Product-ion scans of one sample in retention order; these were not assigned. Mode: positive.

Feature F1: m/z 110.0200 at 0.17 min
69.9342 / 7
70.9421 / 3
72.9374 / 9
77.9989 / 13
86.0064 / 1
87.0041 / 100
88.0041 / 5
90.9476 / 5
96.0095 / 8
105.0033 / 1

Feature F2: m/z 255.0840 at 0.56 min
66.9065 / 6
70.0657 / 10
128.0710 / 12
255.0836 / 100

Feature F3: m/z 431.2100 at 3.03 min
72.0811 / 11
85.9363 / 6
86.0966 / 17
114.0912 / 8
167.0090 / 8
275.0779 / 7
316.2810 / 8
349.0692 / 8
431.2070 / 100

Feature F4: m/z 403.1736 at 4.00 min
52.9989 / 5
57.0341 / 6
57.0593 / 5
59.9861 / 5
63.0914 / 4
103.8524 / 7
107.0491 / 11
147.0808 / 6
199.0313 / 6
215.9503 / 6
403.1682 / 100

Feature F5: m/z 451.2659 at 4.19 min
52.9753 / 2
67.0054 / 3
79.0544 / 2
123.1169 / 3
140.1531 / 3
314.0757 / 3
399.0527 / 3
401.3794 / 3
451.2708 / 100

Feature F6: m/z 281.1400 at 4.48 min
67.0546 / 53
69.0701 / 66
79.0545 / 100
81.0701 / 64
95.0488 / 79
97.0642 / 52
119.0868 / 58
138.0919 / 61
167.0849 / 67
211.1122 / 82
225.1274 / 72
231.1403 / 61
237.1455 / 72

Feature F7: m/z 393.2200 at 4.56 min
67.0546 / 76
69.0704 / 46
79.0544 / 85
81.0701 / 98
83.0496 / 46
93.0700 / 72
109.0650 / 61
129.0545 / 100
141.1299 / 54
153.0963 / 48
161.1333 / 58
171.1174 / 58
275.1996 / 62
301.2174 / 64

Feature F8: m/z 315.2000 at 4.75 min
81.0701 / 9
86.0967 / 9
99.0805 / 10
105.0700 / 8
129.0710 / 8
131.0861 / 9
143.0864 / 12
159.0811 / 8
181.1022 / 13
184.0735 / 8
199.1130 / 13
217.1216 / 14
297.1863 / 18
315.1958 / 100

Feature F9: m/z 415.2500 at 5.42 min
60.0147 / 6
67.0544 / 5
81.0703 / 6
105.0700 / 5
112.1490 / 5
184.0733 / 6
243.0950 / 5
415.2515 / 100

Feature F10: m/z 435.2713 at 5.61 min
54.9577 / 1
69.0703 / 2
109.1012 / 1
184.0731 / 5
435.2714 / 100

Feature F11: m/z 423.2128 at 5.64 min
184.0734 / 100
254.1187 / 21

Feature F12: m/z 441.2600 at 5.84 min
54.0333 / 5
62.9267 / 4
85.0285 / 6
184.0732 / 12
261.7279 / 5
351.3559 / 5
441.2610 / 100

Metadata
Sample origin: Mus musculus
Acquired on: Q Exactive
Study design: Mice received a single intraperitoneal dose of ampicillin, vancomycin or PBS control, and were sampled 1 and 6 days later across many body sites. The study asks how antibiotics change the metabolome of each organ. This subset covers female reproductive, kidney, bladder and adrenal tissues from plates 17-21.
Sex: female
Extract: methanol-water (1:1)
Material: kidney
Method: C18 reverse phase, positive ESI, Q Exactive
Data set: ABX 3D Mouse Plates 17-21
